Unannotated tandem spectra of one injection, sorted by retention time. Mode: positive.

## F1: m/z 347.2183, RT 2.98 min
212.0558 32
130.1685 11
62.9765 9
62.9520 100
40.0025 4

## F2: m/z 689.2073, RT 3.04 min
657.1948 13
630.1932 30
602.2017 37
585.1982 47
581.1642 19
570.1392 14
543.1523 100
528.1622 18
527.1566 23
525.1757 15
515.1589 36
485.1759 17
472.1691 21
471.1634 16

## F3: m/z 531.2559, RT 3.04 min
531.2571 31
490.0277 9
429.1858 11
369.1661 17
351.1503 11
341.1720 76
281.1552 14
267.0995 57
249.0880 61
179.0810 15
157.1030 14
125.0570 100
111.0052 24
83.0084 37

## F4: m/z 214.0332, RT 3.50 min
214.0338 100
207.0332 9
206.0173 28
205.0028 12
199.0029 5
198.0022 6
188.9710 6
149.0418 7
130.9819 6
114.9520 4
82.9806 5
75.0268 13
73.0466 19
45.0152 5

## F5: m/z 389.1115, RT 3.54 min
355.0724 19
282.0547 22
281.0512 52
267.0003 21
252.0959 5
226.0432 5
223.0639 100
208.0350 6
207.1745 4
207.0319 94
191.0002 7
150.0447 6
149.0442 36
137.0939 5

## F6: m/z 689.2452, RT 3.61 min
630.2307 55
629.2225 71
615.2088 34
602.2379 100
601.2309 33
574.2442 22
571.2195 55
565.2415 23
543.2243 80
527.1545 17
515.1920 19
511.1981 15
499.1611 18
455.1737 19

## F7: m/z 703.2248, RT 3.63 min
703.2247 100
701.2965 1
700.6268 1
685.2504 1
677.5584 1
675.2181 1
671.1953 1
659.3093 1
644.2101 3
629.1813 1
585.2335 1
567.2145 1
557.1594 1

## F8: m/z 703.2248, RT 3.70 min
703.2250 100
685.2403 2
674.2640 1
672.2047 3
653.2567 1
644.2012 2
609.1445 1
607.7511 1
576.6964 1
558.9999 1
507.7164 1
483.0110 1
427.1963 4
133.0856 4

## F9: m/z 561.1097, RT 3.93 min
561.1111 34
543.1202 32
543.0940 15
539.3314 6
459.1724 10
403.1903 100
319.1348 23
186.0779 19

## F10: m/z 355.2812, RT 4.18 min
120.8794 21
95.0956 8
95.0500 100

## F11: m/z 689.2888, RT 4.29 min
657.2184 22
630.2296 30
629.2230 33
615.2028 46
603.2350 21
602.2360 25
587.2117 23
571.2214 25
569.1951 29
543.1855 100
537.1758 28
528.2007 38
528.1631 24
485.1801 21

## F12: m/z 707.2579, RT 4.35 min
657.2175 5
633.2303 10
631.2434 10
630.2333 7
620.2546 4
616.2505 8
615.2451 100
615.2057 4
600.2214 8
587.2203 6
543.1877 24
541.1706 4
516.2002 6
513.1749 13

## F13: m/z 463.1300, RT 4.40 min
445.1218 4
429.0905 8
371.1005 41
355.0688 26
341.0162 6
298.0830 4
297.0819 59
282.0515 5
281.0502 67
266.9984 4
223.0627 100
207.0303 5
167.0554 8
149.0447 34

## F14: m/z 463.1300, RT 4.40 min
355.0705 33
341.0175 6
297.0826 4
281.0512 100
266.9995 17
223.0633 80
207.0318 38
149.0441 15
73.0459 22

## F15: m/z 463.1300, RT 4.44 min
355.0695 25
341.0173 7
282.0508 5
281.1339 3
281.0510 100
266.9985 13
224.0634 4
223.0634 75
207.0318 38
149.0441 22
73.0461 16

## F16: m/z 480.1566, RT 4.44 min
463.1294 4
445.1200 16
429.0875 8
372.1053 5
371.1009 58
355.0705 21
298.0835 5
297.0823 100
281.0509 32
224.0640 7
223.0630 80
207.0320 4
167.0549 15
149.0437 28

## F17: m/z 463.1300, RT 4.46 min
445.1190 6
429.0874 10
371.1012 29
356.0709 4
355.0706 34
298.0851 4
297.0820 74
282.0495 5
281.0506 51
223.0630 100
207.0318 6
167.0559 6
149.0438 25

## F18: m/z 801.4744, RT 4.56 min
801.4756 31
783.4640 23
755.4356 100
727.4366 7
715.4033 53
676.3760 7
675.3713 57
673.3931 18
633.3613 8
619.3460 11
563.2819 20
491.2616 69
315.1917 7
307.2267 8

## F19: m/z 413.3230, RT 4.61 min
413.3259 61
233.0839 100
217.1030 28
139.0091 3
131.1152 46
119.1466 29
43.0532 24

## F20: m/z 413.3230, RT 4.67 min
413.3268 65
122.0985 4
122.0689 53
101.0021 4
100.9501 100
73.0935 16
62.9813 29

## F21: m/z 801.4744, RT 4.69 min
801.4757 100
784.4728 4
783.4642 20
755.4355 19
715.4019 33
713.4234 2
674.3995 12
673.3871 2
663.3761 3
651.3701 2
634.3646 6
591.3116 5
526.2726 2
519.2938 2

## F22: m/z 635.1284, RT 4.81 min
635.1302 100
589.3626 9
585.2010 5
579.2573 19
576.3399 4
576.2319 38
575.2471 11
551.2035 14
548.5034 10
375.7840 11
359.0805 4
359.0551 22
356.7271 12
80.0549 47

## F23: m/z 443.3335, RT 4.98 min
443.5210 7
443.4490 9
443.4192 4
443.3341 100

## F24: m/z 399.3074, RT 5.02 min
399.3069 100
209.4524 26
164.3786 4
100.9673 32
56.7023 5
56.6920 19
45.2446 23

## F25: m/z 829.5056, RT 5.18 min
829.5068 100
827.8538 2
811.4989 14
783.4658 14
743.4333 15
719.4377 4
704.4028 5
703.9166 3
703.4044 22
702.4343 4
677.2507 2
667.4470 4
307.2286 2
247.1281 2

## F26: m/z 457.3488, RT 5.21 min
457.3484 100
128.1480 2
128.1068 31
95.1340 1
95.0863 30

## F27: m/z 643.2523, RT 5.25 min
643.2538 100
583.2205 5
551.2728 10
551.2350 10
538.4899 5
537.2631 10
510.2624 18
494.2277 21
463.2148 21
419.2165 28
121.0094 6
117.0886 19
117.0706 17
89.0830 7

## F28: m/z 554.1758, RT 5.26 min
429.0897 4
372.1016 4
371.1022 40
356.0699 5
355.1616 3
355.0709 100
341.0189 6
297.0837 9
281.0517 20
267.0002 14
224.0657 3
223.0640 44
207.0324 5
73.0467 12

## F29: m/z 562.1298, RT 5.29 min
562.1262 100
544.1578 7
544.1115 74
270.9924 22
254.8999 55

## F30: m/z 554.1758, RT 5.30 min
371.1022 39
356.0712 5
355.0704 100
341.0179 4
297.0823 6
281.0517 21
266.9992 11
223.0641 37
207.0324 6
73.0468 7

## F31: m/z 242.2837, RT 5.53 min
242.2858 100
85.0993 4
71.0852 12
57.0699 27

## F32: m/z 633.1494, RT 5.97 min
633.1495 100
596.2558 4
358.0645 5
299.3104 4
285.0408 4
284.0467 6
270.9911 5
268.9971 2
266.9961 2
225.0609 3
75.0432 3
74.0495 4
73.0459 3
46.0145 2

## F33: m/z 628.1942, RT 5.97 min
445.1198 14
430.0897 3
429.0884 23
372.1039 6
371.1011 70
356.0711 5
355.0701 100
341.0178 11
297.0815 9
281.0506 17
266.9984 10
223.0635 35
149.0446 3
73.0466 7

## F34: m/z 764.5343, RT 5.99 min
764.5314 29
586.4559 8
585.5676 3
585.4522 100
567.4401 14
335.2579 18
309.2431 6
307.2266 21
233.1903 4
231.1746 4

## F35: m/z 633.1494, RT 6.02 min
633.1472 100
629.5370 1
589.4129 3
285.0476 8
284.0791 1
284.0501 8
270.9921 7
269.0955 5
267.9970 2
266.9962 4
223.9585 2
147.0643 8
75.0428 4
73.0474 12

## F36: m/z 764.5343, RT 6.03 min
764.5302 26
586.4544 7
585.4508 100
567.4393 10
337.2751 6
335.2585 18
333.2420 4
309.2428 4
307.2263 11
305.2100 3
233.1904 7
231.1744 6

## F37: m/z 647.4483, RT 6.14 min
647.4499 100
629.4424 2
624.3906 2
574.0449 1
392.2115 1
391.2098 18
351.2184 2
335.2481 2
335.1828 25
317.1711 1
313.2735 3
277.1843 1
158.9617 3
89.0590 2

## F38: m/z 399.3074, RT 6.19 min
353.9021 10
353.3600 17
165.9925 11
63.0233 5
62.9822 100

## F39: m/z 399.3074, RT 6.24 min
399.3075 100
47.0676 37
41.0620 6
41.0507 19
41.0382 89

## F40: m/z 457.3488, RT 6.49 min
457.3499 100
261.1298 17

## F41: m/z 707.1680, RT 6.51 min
707.1693 100
703.5600 1
703.4592 2
358.0678 3
284.0503 2
243.2876 1
224.7712 1
207.0345 1
149.0614 3

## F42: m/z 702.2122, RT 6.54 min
429.0896 8
356.0694 7
355.0702 76
341.0192 52
282.0533 6
281.0513 62
267.9980 8
266.9988 62
224.0650 8
223.0638 29
207.0325 23
149.0456 6
89.0593 6
73.0465 100

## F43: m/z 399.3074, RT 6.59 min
399.3041 100
52.9990 66

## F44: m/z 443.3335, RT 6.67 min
443.3362 100
261.2134 1
261.1325 26
247.0959 7

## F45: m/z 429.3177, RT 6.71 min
429.3213 72
106.6416 4
106.6121 16
46.8709 10
43.0174 100

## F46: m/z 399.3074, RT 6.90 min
189.1777 100
107.5315 92

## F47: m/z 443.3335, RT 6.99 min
443.3354 100
247.8509 17

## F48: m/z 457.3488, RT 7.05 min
457.3497 100
453.9661 7

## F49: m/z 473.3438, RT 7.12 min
473.3453 100
471.3911 1

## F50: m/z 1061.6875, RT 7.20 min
1061.6881 87
1043.6708 66
1015.6439 59
986.6465 18
976.6110 20
975.6094 100
974.6393 18
973.6284 31
935.5856 86
934.6125 23
893.5633 27
865.5737 17
751.4756 31
299.1975 19

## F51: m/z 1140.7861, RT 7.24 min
1068.5396 4
503.3393 4
102.0921 100
101.0717 10
60.0437 30

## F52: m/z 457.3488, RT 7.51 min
457.3517 100
261.2078 2
261.1320 23
186.2193 6
125.0102 5
117.8378 4

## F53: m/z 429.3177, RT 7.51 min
429.3213 100
137.0982 14

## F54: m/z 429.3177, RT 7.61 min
429.3180 100
426.6770 3
196.7674 12

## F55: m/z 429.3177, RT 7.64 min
429.3217 100
279.0100 44
261.1952 6
261.1330 94
70.8775 16
57.0691 93

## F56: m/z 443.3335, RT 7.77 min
443.3366 100
440.9406 2
440.8852 19
404.2160 2
257.0754 23

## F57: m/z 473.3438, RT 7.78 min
473.3471 100
305.1590 3
186.2171 11
172.2132 3
69.0443 11

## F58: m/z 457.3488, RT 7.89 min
457.3531 100
454.7999 10
400.0800 3
261.1964 3
261.1257 49

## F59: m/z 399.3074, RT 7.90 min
399.3076 13
353.2661 11
353.2341 36
189.0691 100
164.8817 7

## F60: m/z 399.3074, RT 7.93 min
399.3057 100
397.2990 6
178.3017 17
85.6321 17

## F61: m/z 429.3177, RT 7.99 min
429.3222 100
417.0662 19
319.9008 20
165.0913 17

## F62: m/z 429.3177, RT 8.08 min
429.3121 100
294.7656 13
261.1412 4
249.8286 3

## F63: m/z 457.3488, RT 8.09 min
457.3518 100
413.0515 2
368.1219 20
261.9627 5
186.9181 1

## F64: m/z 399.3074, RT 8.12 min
399.3098 100
252.5185 27
175.0144 50
132.2927 22
122.6141 12
122.5861 81
50.3124 11

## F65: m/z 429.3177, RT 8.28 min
429.3203 100
199.0863 8
60.0577 12
60.0428 81

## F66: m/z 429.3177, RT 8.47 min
429.4177 3
429.3188 100
429.2381 31
427.8767 8

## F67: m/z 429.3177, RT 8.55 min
429.3207 100
372.4230 2
65.0142 3

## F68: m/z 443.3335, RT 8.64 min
443.3360 100
436.9308 1
351.6802 4
167.0475 1

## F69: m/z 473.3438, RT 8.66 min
473.3436 100
186.2222 12

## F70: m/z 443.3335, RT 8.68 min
443.4341 4
443.3349 100

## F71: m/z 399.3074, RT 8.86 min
271.9102 9
258.0721 100

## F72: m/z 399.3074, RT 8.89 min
259.8647 18
234.7963 100
155.2964 20

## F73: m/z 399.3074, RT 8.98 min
282.2752 22
217.1011 100

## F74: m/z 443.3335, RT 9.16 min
443.7977 2
443.7409 7
443.4330 3
443.3343 100

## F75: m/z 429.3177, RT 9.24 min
429.3169 100
246.8308 17

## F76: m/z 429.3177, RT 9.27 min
429.3185 100
308.2473 3

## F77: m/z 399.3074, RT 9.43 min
399.3063 100
355.1844 91
202.0002 53

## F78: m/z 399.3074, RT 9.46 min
396.8240 28
344.9533 8
217.1025 11
67.0570 6
67.0146 100

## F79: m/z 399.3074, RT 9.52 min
399.3051 98
60.0436 100

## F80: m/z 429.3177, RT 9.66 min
429.3205 100
401.7959 3
259.9948 8
240.1803 4
67.0045 7

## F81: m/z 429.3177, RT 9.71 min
429.3225 100
427.0258 14
290.2845 11
262.1077 6
217.1668 4
217.1031 49

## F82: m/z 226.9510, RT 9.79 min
199.4660 14
187.0731 44
60.8987 83
47.3972 63
46.9852 100

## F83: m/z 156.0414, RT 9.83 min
144.8136 100

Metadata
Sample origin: Thapsia garganica
Preparation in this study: Tissues snap frozen, stored at -20C, extracted and analysed by LC-MS on an Agilent 6545 Q-TOF.
Dataset: Thapsia Chemical Defense
